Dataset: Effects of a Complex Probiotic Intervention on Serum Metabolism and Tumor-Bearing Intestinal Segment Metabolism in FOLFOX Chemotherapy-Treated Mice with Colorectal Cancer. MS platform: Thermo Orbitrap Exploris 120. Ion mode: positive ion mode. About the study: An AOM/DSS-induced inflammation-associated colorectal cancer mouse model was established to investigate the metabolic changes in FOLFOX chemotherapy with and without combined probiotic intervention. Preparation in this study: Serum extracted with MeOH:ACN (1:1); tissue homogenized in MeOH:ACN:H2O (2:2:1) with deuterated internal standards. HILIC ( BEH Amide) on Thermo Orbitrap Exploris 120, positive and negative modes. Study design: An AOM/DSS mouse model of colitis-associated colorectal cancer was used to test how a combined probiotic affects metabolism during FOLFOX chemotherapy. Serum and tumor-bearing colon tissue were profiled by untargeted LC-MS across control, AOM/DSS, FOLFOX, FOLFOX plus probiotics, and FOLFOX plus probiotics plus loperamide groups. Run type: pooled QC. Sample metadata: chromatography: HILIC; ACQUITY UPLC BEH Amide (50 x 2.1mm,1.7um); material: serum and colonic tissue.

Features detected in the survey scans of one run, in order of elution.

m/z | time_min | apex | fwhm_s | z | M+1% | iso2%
223.082 | 4.37 | 1.3e6 | 8 | 1 | 10 | -
261.156 | 4.37 | 9.9e5 | 4 | - | - | -
612.128 | 4.37 | 2.8e5 | 3 | - | - | -
433.204 | 4.38 | 4.4e5 | 3 | - | - | -
315.203 | 4.38 | 4.1e5 | 26 | 1 | 19 | -
467.253 | 4.38 | 2.7e5 | 7 | 2 | 42 | -
399.145 | 4.40 | 1.1e6 | 4 | 1 | 22 | -
449.077 | 4.40 | 7.5e5 | 5 | 1 | 17 | -
690.597 | 4.40 | 3.8e5 | 3 | - | - | -
457.252 | 4.40 | 3.5e5 | 4 | - | - | -
690.347 | 4.40 | 3.4e5 | 3 | 2 | 131 | -
488.258 | 4.40 | 2.7e5 | 3 | - | - | -
465.051 | 4.40 | 2.5e5 | 5 | - | - | -
283.019 | 4.42 | 2.4e6 | 5 | 1 | 8 | -
271.152 | 4.42 | 2.2e6 | 4 | 2 | 30 | -
243.026 | 4.42 | 8.7e5 | 8 | - | - | -
521.067 | 4.42 | 5.6e5 | 4 | - | - | -
149.128 | 4.42 | 5.4e5 | 4 | - | - | -
205.118 | 4.42 | 5.2e5 | 5 | - | - | -
305.001 | 4.42 | 4.6e5 | 13 | - | - | -
320.975 | 4.42 | 3.8e5 | 8 | - | - | -
543.049 | 4.42 | 3.3e5 | 4 | - | - | -
541.298 | 4.42 | 3.2e5 | 4 | 1 | 31 | -
142.948 | 4.42 | 3.1e5 | 7 | - | - | -
261.037 | 4.43 | 1.1e6 | 5 | 1 | 7 | -
170.058 | 4.43 | 8.8e5 | 8 | - | - | -
278.063 | 4.43 | 7.3e5 | 4 | - | - | -
225.016 | 4.43 | 6.6e5 | 4 | - | - | -
298.993 | 4.43 | 5.4e5 | 4 | - | - | -
419.225 | 4.43 | 4.2e5 | 4 | - | - | -
718.378 | 4.43 | 3.9e5 | 2 | 3 | 118 | -
489.231 | 4.43 | 3.9e5 | 5 | 2 | 54 | -
402.979 | 4.43 | 3.5e5 | 4 | - | - | -
127.039 | 4.43 | 3.0e5 | 4 | - | - | -
88.076 | 4.43 | 2.8e5 | 34 | - | - | -
207.005 | 4.43 | 2.7e5 | 4 | - | - | -
664.172 | 4.44 | 2.8e5 | 4 | - | - | -
293.098 | 4.46 | 1.5e6 | 10 | - | - | -
235.071 | 4.46 | 1.2e6 | 5 | 1 | 13 | -
266.160 | 4.46 | 1.0e6 | 5 | 1 | 12 | -
235.092 | 4.46 | 1.0e6 | 28 | 1 | 10 | -
584.133 | 4.47 | 1.3e6 | 2 | - | - | -
402.056 | 4.47 | 8.9e5 | 7 | 1 | 9 | -
424.038 | 4.47 | 3.4e5 | 7 | - | - | -
314.668 | 4.47 | 3.1e5 | 3 | - | - | -
244.165 | 4.48 | 8.5e5 | 7 | 1 | 12 | -
233.149 | 4.49 | 2.7e6 | 3 | 1 | 10 | -
517.742 | 4.49 | 2.8e5 | 3 | 2 | 56 | -
338.076 | 4.50 | 1.7e6 | 3 | 1 | 10 | -
389.132 | 4.50 | 5.7e5 | 5 | 1 | 14 | -
543.075 | 4.50 | 3.0e5 | 5 | - | - | -
164.008 | 4.51 | 1.4e6 | 7 | - | - | -
305.027 | 4.51 | 1.4e6 | 6 | 1 | 5 | -
424.064 | 4.51 | 1.1e6 | 5 | 1 | 8 | -
302.164 | 4.51 | 1.1e6 | 3 | 2 | 22 | -
220.003 | 4.51 | 4.3e5 | 7 | - | - | -
179.982 | 4.51 | 3.7e5 | 7 | - | - | -
446.047 | 4.51 | 3.5e5 | 5 | - | - | -
299.970 | 4.51 | 2.8e5 | 10 | - | - | -
375.098 | 4.51 | 2.7e5 | 7 | - | - | -
565.084 | 4.51 | 2.5e5 | 4 | - | - | -
304.161 | 4.52 | 3.3e5 | 5 | - | - | -
605.310 | 4.54 | 1.3e6 | 5 | 2 | 70 | -
422.978 | 4.54 | 2.5e5 | 5 | - | - | -
868.091 | 4.54 | 2.4e5 | 3 | - | - | -
283.967 | 4.54 | 2.4e5 | 9 | - | - | -
1019.262 | 4.55 | 2.7e5 | 5 | - | - | -
1018.976 | 4.55 | 2.5e5 | 7 | - | - | -
1019.118 | 4.55 | 2.4e5 | 5 | - | - | -
350.066 | 4.56 | 2.0e6 | 6 | 1 | 11 | -
464.081 | 4.56 | 1.2e6 | 3 | 1 | 16 | -
307.083 | 4.56 | 6.6e5 | 3 | - | - | -
556.138 | 4.56 | 5.8e5 | 5 | 1 | 30 | -
478.919 | 4.56 | 4.0e5 | 3 | 3 | 61 | -
387.089 | 4.56 | 3.1e5 | 10 | - | - | -
174.112 | 4.56 | 3.0e5 | 7 | - | - | -
389.105 | 4.56 | 2.6e5 | 11 | - | - | -
392.114 | 4.56 | 2.4e5 | 5 | - | - | -
635.141 | 4.57 | 1.1e6 | 4 | 1 | 28 | 13
754.178 | 4.57 | 6.8e5 | 4 | - | - | -
669.079 | 4.57 | 4.4e5 | 4 | 1 | 43 | 52
651.115 | 4.57 | 3.8e5 | 3 | - | - | -
681.383 | 4.58 | 5.9e5 | 3 | - | - | -
763.907 | 4.58 | 5.8e5 | 3 | 1 | 40 | -
601.335 | 4.58 | 4.2e5 | 7 | 1 | 34 | -
368.077 | 4.58 | 3.1e5 | 7 | - | - | -
681.716 | 4.58 | 3.1e5 | 3 | - | - | -
184.093 | 4.59 | 1.0e6 | 7 | - | - | -
463.587 | 4.59 | 8.1e5 | 3 | - | - | -
671.044 | 4.59 | 8.0e5 | 3 | 3 | 105 | -
415.135 | 4.59 | 4.3e5 | 5 | - | - | -
457.259 | 4.59 | 3.6e5 | 3 | 2 | 53 | -
325.092 | 4.60 | 1.0e6 | 6 | - | - | -
347.074 | 4.60 | 8.2e5 | 7 | - | - | -
796.225 | 4.60 | 3.2e5 | 6 | - | - | -
754.661 | 4.61 | 1.1e6 | 4 | - | - | -
754.410 | 4.61 | 1.1e6 | 3 | - | - | -
524.958 | 4.61 | 9.8e5 | 3 | 3 | 106 | -
637.312 | 4.61 | 9.0e5 | 2 | 3 | 71 | -
1045.529 | 4.61 | 3.9e5 | 3 | 2 | 151 | -
455.155 | 4.61 | 3.1e5 | 7 | - | - | -
634.360 | 4.61 | 2.6e5 | 4 | - | - | -
619.004 | 4.62 | 1.6e6 | 3 | 3 | 96 | -
125.000 | 4.62 | 9.9e5 | 8 | - | - | -
394.087 | 4.62 | 9.8e5 | 4 | - | - | -
86.096 | 4.62 | 5.6e5 | 11 | - | - | -
389.120 | 4.62 | 5.1e5 | 6 | - | - | -
1114.315 | 4.62 | 3.5e5 | 3 | - | - | -
198.088 | 4.62 | 2.9e5 | 7 | - | - | -
185.071 | 4.64 | 2.8e6 | 7 | - | - | -
487.099 | 4.64 | 7.7e5 | 6 | - | - | -
304.032 | 4.64 | 6.9e5 | 9 | - | - | -
98.985 | 4.64 | 5.5e5 | 7 | - | - | -
720.864 | 4.64 | 4.8e5 | 3 | - | - | -
539.289 | 4.64 | 4.2e5 | 3 | - | - | -
304.098 | 4.64 | 3.7e5 | 8 | - | - | -
499.973 | 4.64 | 3.1e5 | 7 | - | - | -
521.968 | 4.64 | 2.7e5 | 7 | - | - | -
587.039 | 4.64 | 2.5e5 | 5 | - | - | -
158.128 | 4.64 | 2.4e5 | 20 | - | - | -
618.354 | 4.65 | 7.8e5 | 3 | 3 | 130 | -
286.087 | 4.66 | 2.1e6 | 9 | 1 | 9 | -
222.029 | 4.66 | 1.9e6 | 9 | - | - | -
184.090 | 4.66 | 1.6e6 | 7 | - | - | -
342.017 | 4.66 | 1.2e6 | 9 | - | - | -
340.028 | 4.66 | 1.1e6 | 15 | 1 | 14 | -
184.009 | 4.66 | 9.9e5 | 7 | - | - | -
366.053 | 4.66 | 5.1e5 | 7 | - | - | -
204.147 | 4.66 | 4.8e5 | 19 | - | - | -
560.286 | 4.66 | 3.8e5 | 3 | 2 | 85 | -
352.064 | 4.66 | 3.0e5 | 10 | - | - | -
412.248 | 4.66 | 2.5e5 | 11 | - | - | -
582.806 | 4.67 | 9.6e5 | 3 | - | - | -
655.936 | 4.67 | 7.4e5 | 2 | - | - | -
326.014 | 4.67 | 6.0e5 | 10 | - | - | -
951.212 | 4.67 | 3.8e5 | 2 | - | - | -
345.078 | 4.68 | 9.6e5 | 5 | - | - | -
656.079 | 4.68 | 4.7e5 | 3 | - | - | -
655.793 | 4.68 | 4.4e5 | 4 | - | - | -
486.254 | 4.68 | 3.5e5 | 3 | - | - | -
363.999 | 4.68 | 3.2e5 | 11 | - | - | -
393.235 | 4.68 | 2.9e5 | 3 | - | - | -
765.091 | 4.68 | 2.9e5 | 3 | - | - | -
443.965 | 4.69 | 3.4e5 | 10 | - | - | -
749.711 | 4.69 | 2.8e5 | 9 | 3 | 94 | -
375.224 | 4.70 | 1.6e6 | 3 | - | - | -
341.988 | 4.70 | 2.7e5 | 11 | - | - | -
437.261 | 4.71 | 2.1e6 | 3 | 2 | 46 | -
478.769 | 4.72 | 1.8e6 | 5 | 2 | 50 | -
323.698 | 4.72 | 1.1e6 | 3 | - | - | -
442.747 | 4.72 | 5.1e5 | 3 | 2 | 63 | -
293.098 | 4.73 | 1.4e6 | 8 | 1 | 12 | -
384.539 | 4.73 | 3.1e5 | 3 | 3 | 40 | -
708.709 | 4.73 | 2.8e5 | 3 | - | - | -
484.277 | 4.75 | 3.5e6 | 3 | 1 | 23 | -
316.690 | 4.75 | 7.5e5 | 3 | - | - | -
451.240 | 4.76 | 7.9e5 | 7 | 3 | 62 | -
627.201 | 4.76 | 3.8e5 | 2 | - | - | -
315.080 | 4.76 | 3.6e5 | 8 | - | - | -
300.683 | 4.77 | 8.4e5 | 3 | 2 | 29 | -
590.825 | 4.77 | 3.3e5 | 2 | 2 | 77 | -
673.299 | 4.77 | 2.8e5 | 3 | 2 | 87 | -
133.097 | 4.78 | 1.2e6 | 24 | - | - | -
480.778 | 4.78 | 6.1e5 | 3 | 2 | 54 | -
263.053 | 4.78 | 4.7e5 | 6 | - | - | -
104.107 | 4.79 | 1.8e6 | 33 | - | - | -
175.126 | 4.79 | 8.8e5 | 9 | - | - | -
662.694 | 4.79 | 7.0e5 | 3 | 3 | 120 | -
358.185 | 4.79 | 3.2e5 | 7 | - | - | -
116.070 | 4.80 | 2.1e6 | 35 | 1 | 6 | -
197.101 | 4.80 | 7.6e5 | 10 | - | - | -
346.009 | 4.80 | 6.7e5 | 9 | 1 | 14 | -
295.078 | 4.80 | 3.0e5 | 7 | - | - | -
328.695 | 4.81 | 2.9e6 | 4 | 2 | 30 | -
381.722 | 4.81 | 2.4e5 | 5 | 2 | 28 | -
364.873 | 4.82 | 4.6e5 | 3 | 3 | 69 | -
130.097 | 4.82 | 2.5e5 | 19 | - | - | -
546.806 | 4.84 | 8.3e5 | 3 | 2 | 61 | -
189.135 | 4.85 | 2.6e6 | 18 | 1 | 8 | -
176.116 | 4.85 | 2.0e6 | 15 | 1 | 4 | -
309.166 | 4.85 | 2.7e5 | 18 | - | - | -
130.086 | 4.86 | 1.9e6 | 13 | 1 | 6 | -
561.285 | 4.86 | 5.2e5 | 4 | 2 | 58 | -
205.154 | 4.86 | 2.8e5 | 17 | - | - | -
301.152 | 4.87 | 1.7e6 | 3 | 1 | 10 | -
364.203 | 4.87 | 1.2e6 | 3 | 2 | 31 | -
84.081 | 4.87 | 6.6e5 | 15 | - | - | -
169.094 | 4.87 | 4.2e5 | 10 | - | - | -
305.186 | 4.87 | 3.4e5 | 30 | 3 | 46 | -
325.160 | 4.88 | 1.0e6 | 7 | 1 | 11 | -
175.105 | 4.88 | 3.5e5 | 13 | - | - | -
157.108 | 4.88 | 3.1e5 | 13 | - | - | -
704.841 | 4.88 | 2.7e5 | 6 | 2 | 86 | -
115.086 | 4.88 | 2.6e5 | 32 | - | - | -
252.162 | 4.88 | 2.4e5 | 6 | 2 | 34 | -
170.092 | 4.89 | 7.2e5 | 27 | - | - | -
185.116 | 4.89 | 5.5e5 | 7 | 2 | 16 | -
751.072 | 4.89 | 3.7e5 | 3 | - | - | -
751.406 | 4.90 | 2.4e5 | 3 | - | - | -
272.171 | 4.91 | 3.4e5 | 9 | - | - | -
514.292 | 4.92 | 6.9e5 | 4 | 2 | 44 | -
110.071 | 4.92 | 5.5e5 | 32 | - | - | -
434.741 | 4.92 | 4.0e5 | 4 | 2 | 47 | -
491.763 | 4.94 | 5.2e5 | 3 | 2 | 55 | -
240.111 | 4.94 | 2.9e5 | 4 | - | - | -
916.388 | 4.95 | 3.3e5 | 7 | - | - | -
916.278 | 4.95 | 3.2e5 | 5 | 3 | 103 | -
916.165 | 4.95 | 2.9e5 | 4 | 3 | 119 | -
1030.810 | 4.95 | 2.4e5 | 7 | 2 | 63 | -
385.717 | 4.96 | 3.6e5 | 3 | - | - | -
427.733 | 4.96 | 3.6e5 | 3 | 2 | 35 | -
161.128 | 4.97 | 2.0e6 | 5 | 1 | 7 | -
260.148 | 4.97 | 3.8e5 | 3 | - | - | -
230.635 | 4.97 | 2.8e5 | 3 | - | - | -
341.218 | 4.97 | 2.8e5 | 9 | - | - | -
484.754 | 4.97 | 2.4e5 | 3 | 2 | 49 | -
233.642 | 4.98 | 4.4e5 | 5 | 2 | 22 | -
273.653 | 4.99 | 2.0e6 | 3 | 2 | 22 | -
175.139 | 5.00 | 3.9e5 | 3 | - | - | -
152.070 | 5.02 | 4.8e5 | 96 | 1 | 8 | -
298.187 | 5.02 | 3.3e5 | 20 | - | - | -
106.086 | 5.02 | 3.0e5 | 41 | - | - | -
193.132 | 5.02 | 2.6e5 | 6 | - | - | -
422.748 | 5.02 | 2.4e5 | 3 | - | - | -
175.143 | 5.03 | 1.6e6 | 10 | 1 | 16 | -
323.205 | 5.05 | 3.9e5 | 3 | 2 | 38 | -
179.128 | 5.05 | 3.4e5 | 5 | 2 | 17 | -
705.392 | 5.06 | 2.4e5 | 3 | 3 | 114 | -
148.060 | 5.07 | 6.5e5 | 23 | - | - | -
243.158 | 5.07 | 6.2e5 | 4 | 2 | 18 | -
208.156 | 5.07 | 2.8e5 | 15 | - | - | -
186.123 | 5.07 | 2.4e5 | 8 | - | - | -
126.055 | 5.09 | 2.6e5 | 47 | - | - | -
259.176 | 5.09 | 2.6e5 | 5 | - | - | -
316.198 | 5.09 | 2.5e5 | 5 | 2 | 33 | -
369.250 | 5.11 | 3.6e6 | 6 | 1 | 19 | 3
185.128 | 5.11 | 2.5e5 | 8 | - | - | -
251.166 | 5.13 | 5.5e5 | 7 | 2 | 19 | -
279.677 | 5.14 | 3.3e5 | 6 | 2 | 26 | -
308.188 | 5.14 | 3.0e5 | 6 | 2 | 36 | -
151.625 | 5.15 | 3.4e6 | 5 | 2 | 15 | -
151.061 | 5.15 | 3.7e5 | 81 | - | - | -
262.907 | 5.15 | 3.5e5 | 26 | - | - | -
226.180 | 5.15 | 3.2e5 | 39 | - | - | -
288.253 | 5.15 | 2.9e5 | 21 | 1 | 18 | -
188.176 | 5.16 | 2.0e6 | 39 | - | - | -
122.081 | 5.16 | 1.0e6 | 40 | - | - | -
104.070 | 5.16 | 5.5e5 | 37 | - | - | -
228.196 | 5.16 | 4.8e5 | 35 | 1 | 13 | -
74.060 | 5.16 | 4.7e5 | 35 | - | - | -
276.196 | 5.16 | 4.4e5 | 34 | 1 | 20 | -
278.881 | 5.16 | 3.2e5 | 27 | - | - | -
83.060 | 5.18 | 3.7e6 | 27 | - | - | -
114.066 | 5.18 | 2.7e6 | 57 | - | - | -
179.118 | 5.18 | 4.4e5 | 44 | - | - | -
125.107 | 5.18 | 2.8e5 | 29 | - | - | -
300.892 | 5.18 | 2.7e5 | 19 | - | - | -
123.055 | 5.18 | 2.7e5 | 30 | - | - | -
97.076 | 5.22 | 1.3e6 | 35 | 1 | 5 | -
142.948 | 5.22 | 7.0e5 | 28 | - | - | -
158.922 | 5.24 | 4.3e5 | 26 | - | - | -
120.081 | 5.24 | 4.2e5 | 24 | - | - | -
165.138 | 5.24 | 2.5e5 | 19 | - | - | -
220.925 | 5.25 | 3.9e5 | 17 | - | - | -
180.904 | 5.25 | 2.9e5 | 23 | - | - | -
144.982 | 5.26 | 1.2e6 | 41 | - | - | -
146.980 | 5.26 | 6.4e5 | 31 | - | - | -
137.107 | 5.26 | 2.7e5 | 24 | - | - | -
177.138 | 5.26 | 2.5e5 | 21 | - | - | -
164.930 | 5.27 | 3.2e5 | 23 | - | - | -
158.165 | 5.29 | 2.3e6 | 42 | 1 | 9 | -
72.081 | 5.29 | 6.8e5 | 51 | 1 | 5 | -
89.107 | 5.34 | 4.3e5 | 44 | - | - | -
146.165 | 5.34 | 3.7e5 | 21 | 1 | 8 | -
130.159 | 5.43 | 9.2e5 | 14 | 1 | 9 | -
74.096 | 5.62 | 2.1e6 | 21 | - | - | -
74.096 | 5.74 | 2.6e6 | 6 | - | - | -
114.066 | 5.94 | 1.2e6 | 4 | - | - | -
139.915 | 5.96 | 9.5e5 | 20 | - | - | -
